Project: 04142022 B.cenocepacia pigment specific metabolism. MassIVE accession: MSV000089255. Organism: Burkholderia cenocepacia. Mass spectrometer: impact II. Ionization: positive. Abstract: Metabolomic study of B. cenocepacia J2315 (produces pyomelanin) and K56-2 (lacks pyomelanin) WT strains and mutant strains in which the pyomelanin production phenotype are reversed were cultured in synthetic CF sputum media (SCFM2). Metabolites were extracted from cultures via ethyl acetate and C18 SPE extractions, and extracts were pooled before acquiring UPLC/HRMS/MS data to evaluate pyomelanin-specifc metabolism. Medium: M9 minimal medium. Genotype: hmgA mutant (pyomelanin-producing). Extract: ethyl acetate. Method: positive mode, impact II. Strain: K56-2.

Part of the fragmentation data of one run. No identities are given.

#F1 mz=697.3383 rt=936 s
Ion m/z,intensity (%)
659.286,11
639.310,8
638.308,39
637.304,100
582.246,10
581.244,42
526.184,6
525.181,21
469.118,4
394.090,5
393.087,32
337.024,23
239.048,5
147.117,11

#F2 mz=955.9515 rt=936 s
Ion m/z,intensity (%)
639.312,7
638.309,36
637.305,100
582.247,11
581.243,34

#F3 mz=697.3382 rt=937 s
Ion m/z,intensity (%)
659.286,11
639.311,7
638.307,42
637.304,100
582.248,13
581.242,50
526.185,6
525.181,24
469.119,5
394.090,4
393.086,35
337.024,25
239.048,3
147.117,8

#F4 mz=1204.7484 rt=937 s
Ion m/z,intensity (%)
570.463,7
569.460,34
568.457,100
368.352,11

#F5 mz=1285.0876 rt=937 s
Ion m/z,intensity (%)
1285.093,27
1275.605,15
1274.607,36
1273.602,46
967.447,9
966.946,16
966.444,12
661.293,6
660.291,26
659.288,70
639.310,9
638.309,36
637.306,100
581.242,11

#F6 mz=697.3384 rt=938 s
Ion m/z,intensity (%)
659.288,10
639.309,6
638.307,35
637.304,100
582.246,15
581.243,46
526.184,7
525.181,24
469.118,5
394.090,6
393.086,35
337.024,26
239.046,4
147.116,8

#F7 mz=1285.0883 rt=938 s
Ion m/z,intensity (%)
1285.092,27
1275.611,12
1274.604,33
1273.601,44
967.447,9
966.947,14
966.444,10
661.297,6
660.290,27
659.287,79
639.310,8
638.308,38
637.305,100
581.243,9

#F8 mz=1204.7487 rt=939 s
Ion m/z,intensity (%)
570.463,7
569.460,36
568.456,100
368.352,12

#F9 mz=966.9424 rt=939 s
Ion m/z,intensity (%)
966.945,65
661.295,6
660.291,28
659.287,65
639.312,9
638.310,31
637.306,100
582.250,9
581.243,29

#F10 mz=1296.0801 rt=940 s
Ion m/z,intensity (%)
1296.084,42
1293.587,4
978.940,5
978.437,14
977.936,24
977.434,21
661.294,8
660.289,35
659.788,3
659.286,100
637.306,6

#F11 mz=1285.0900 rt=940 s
Ion m/z,intensity (%)
1285.094,31
1275.614,15
1274.606,37
1273.602,48
967.448,9
966.945,16
966.444,14
661.294,7
660.290,28
659.286,88
639.310,7
638.309,35
637.305,100
581.242,10

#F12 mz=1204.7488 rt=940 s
Ion m/z,intensity (%)
570.463,7
569.460,34
568.457,100
368.352,12

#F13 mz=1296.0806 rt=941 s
Ion m/z,intensity (%)
1296.084,38
1293.590,4
1293.084,3
978.939,4
978.436,12
977.936,21
977.434,19
661.294,7
660.290,37
659.789,4
659.287,100
637.306,6

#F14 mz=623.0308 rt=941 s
Ion m/z,intensity (%)
623.031,18
621.310,100
566.252,5
565.248,14
540.006,13
477.988,7
475.994,6
434.158,8
433.156,29
393.969,8
331.953,6
253.136,5
147.117,8
83.049,11

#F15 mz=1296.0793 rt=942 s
Ion m/z,intensity (%)
1296.086,41
1294.094,3
1293.587,4
1293.087,3
978.938,5
978.437,13
977.936,22
977.434,19
661.293,7
660.291,37
659.786,3
659.287,100
637.306,5

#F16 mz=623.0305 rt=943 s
Ion m/z,intensity (%)
623.031,21
621.309,100
565.248,13
558.019,7
540.005,17
477.989,10
475.995,7
455.990,7
434.157,6
433.155,30
393.972,9
331.954,8
147.116,8
83.049,11

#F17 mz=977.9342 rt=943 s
Ion m/z,intensity (%)
977.935,89
975.442,6
974.932,6
661.291,5
660.290,35
659.287,100
638.310,5
637.305,9

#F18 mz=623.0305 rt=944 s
Ion m/z,intensity (%)
623.032,20
621.309,100
565.247,14
558.018,7
540.008,19
477.989,10
475.993,9
455.986,6
434.158,7
433.154,36
413.978,6
393.972,9
147.116,10
83.049,11

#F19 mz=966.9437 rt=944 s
Ion m/z,intensity (%)
966.945,69
661.293,5
660.290,26
659.288,70
639.314,8
638.309,32
637.305,100
582.246,9
581.244,27

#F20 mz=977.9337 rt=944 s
Ion m/z,intensity (%)
977.934,85
975.440,7
974.936,9
661.290,7
660.290,36
659.287,100
638.311,5
637.306,10

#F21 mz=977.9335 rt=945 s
Ion m/z,intensity (%)
977.937,99
974.927,7
661.293,7
660.291,36
659.287,100
638.309,4
637.303,10

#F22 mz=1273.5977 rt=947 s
Ion m/z,intensity (%)
1273.602,51
639.312,7
638.309,34
637.305,100
582.246,4
581.243,14

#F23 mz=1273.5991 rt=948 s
Ion m/z,intensity (%)
1273.600,59
639.311,7
638.308,37
637.305,100
582.245,4
581.243,14

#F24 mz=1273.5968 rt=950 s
Ion m/z,intensity (%)
1273.599,68
639.311,7
638.308,38
637.305,100
582.245,4
581.243,15

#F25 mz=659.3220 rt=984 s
Ion m/z,intensity (%)
659.322,100
302.144,3
301.141,16

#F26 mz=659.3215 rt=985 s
Ion m/z,intensity (%)
659.323,100
302.143,3
301.140,17

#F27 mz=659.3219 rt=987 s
Ion m/z,intensity (%)
659.323,100
302.144,3
301.141,17

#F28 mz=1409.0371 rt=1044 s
Ion m/z,intensity (%)
1409.040,36
705.523,4
704.521,9
565.507,7
564.505,38
563.503,100

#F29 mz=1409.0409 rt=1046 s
Ion m/z,intensity (%)
1409.040,43
705.523,5
704.521,11
565.511,8
564.507,37
563.503,100
294.281,4

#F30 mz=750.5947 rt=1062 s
Ion m/z,intensity (%)
748.550,6
608.548,4
607.543,6
414.269,26
413.265,100
301.141,11

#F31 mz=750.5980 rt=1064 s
Ion m/z,intensity (%)
748.555,6
609.552,3
608.545,6
607.538,8
414.270,26
413.265,100
301.141,15

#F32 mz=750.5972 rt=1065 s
Ion m/z,intensity (%)
748.555,7
608.544,5
607.542,7
414.270,23
413.266,100
301.141,13
95.085,3

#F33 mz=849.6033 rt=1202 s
Ion m/z,intensity (%)
849.604,100
848.895,5
848.560,6
848.225,7

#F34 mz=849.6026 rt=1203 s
Ion m/z,intensity (%)
849.603,100
848.562,5

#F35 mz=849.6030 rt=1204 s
Ion m/z,intensity (%)
849.603,100
848.893,5
848.560,8
848.229,5

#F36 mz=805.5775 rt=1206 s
Ion m/z,intensity (%)
805.579,100
125.071,5
124.087,10

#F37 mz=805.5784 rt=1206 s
Ion m/z,intensity (%)
805.579,100
124.088,11

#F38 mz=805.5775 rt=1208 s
Ion m/z,intensity (%)
805.578,100
124.086,3

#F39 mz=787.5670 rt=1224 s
Ion m/z,intensity (%)
787.568,100
786.049,8
785.547,14
784.848,5
784.520,6
195.003,12

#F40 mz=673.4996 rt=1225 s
Ion m/z,intensity (%)
673.501,100

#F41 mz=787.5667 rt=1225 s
Ion m/z,intensity (%)
787.568,100
786.050,8
785.540,11
784.852,4
195.004,9

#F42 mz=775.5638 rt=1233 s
Ion m/z,intensity (%)
775.568,100
604.534,5
603.535,14

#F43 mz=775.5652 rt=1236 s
Ion m/z,intensity (%)
775.569,100
603.534,11
95.085,4

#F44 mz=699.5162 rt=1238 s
Ion m/z,intensity (%)
699.516,100
563.501,8
115.086,5

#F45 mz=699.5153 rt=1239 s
Ion m/z,intensity (%)
699.516,100
563.502,6
115.086,4

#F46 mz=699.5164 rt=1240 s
Ion m/z,intensity (%)
699.515,100
563.503,9
116.143,4

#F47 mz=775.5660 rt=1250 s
Ion m/z,intensity (%)
775.567,100
603.534,13

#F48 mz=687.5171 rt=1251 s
Ion m/z,intensity (%)
687.515,100
685.430,9
137.069,6
117.090,5
115.087,6

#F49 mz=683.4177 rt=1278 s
Ion m/z,intensity (%)
683.418,100
681.574,17
116.071,5
115.087,27
70.066,6

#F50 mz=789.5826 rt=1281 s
Ion m/z,intensity (%)
789.583,100
789.198,2
788.865,2

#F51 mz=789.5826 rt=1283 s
Ion m/z,intensity (%)
789.583,100
789.199,3

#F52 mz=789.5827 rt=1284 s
Ion m/z,intensity (%)
789.584,100
789.200,3
788.868,2

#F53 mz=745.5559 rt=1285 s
Ion m/z,intensity (%)
745.558,100
604.537,5
603.533,13
149.133,4
109.101,6
97.102,5
95.086,10
83.085,5
81.070,4

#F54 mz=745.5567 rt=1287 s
Ion m/z,intensity (%)
745.557,100
605.541,2
604.538,4
603.535,8
589.519,3
135.117,2
121.101,2
109.101,4
95.086,5
83.086,3
81.070,3

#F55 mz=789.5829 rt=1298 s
Ion m/z,intensity (%)
789.583,100
86.059,2

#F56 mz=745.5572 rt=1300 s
Ion m/z,intensity (%)
745.556,100
604.540,2
603.533,7
591.534,4
109.101,3
95.086,3
83.085,2

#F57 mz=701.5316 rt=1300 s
Ion m/z,intensity (%)
701.530,100
699.574,3
564.507,2
563.501,9
137.068,4
117.089,3
115.087,3

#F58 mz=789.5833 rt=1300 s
Ion m/z,intensity (%)
789.868,5
789.583,100
789.201,14
788.866,10

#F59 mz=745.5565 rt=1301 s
Ion m/z,intensity (%)
745.557,100
604.535,3
603.534,6
591.534,4
135.118,2
109.101,2
97.102,2
95.086,4
83.085,3
81.070,2

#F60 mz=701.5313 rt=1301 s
Ion m/z,intensity (%)
701.531,100
699.576,3
564.510,2
563.504,7
137.069,4
95.085,2
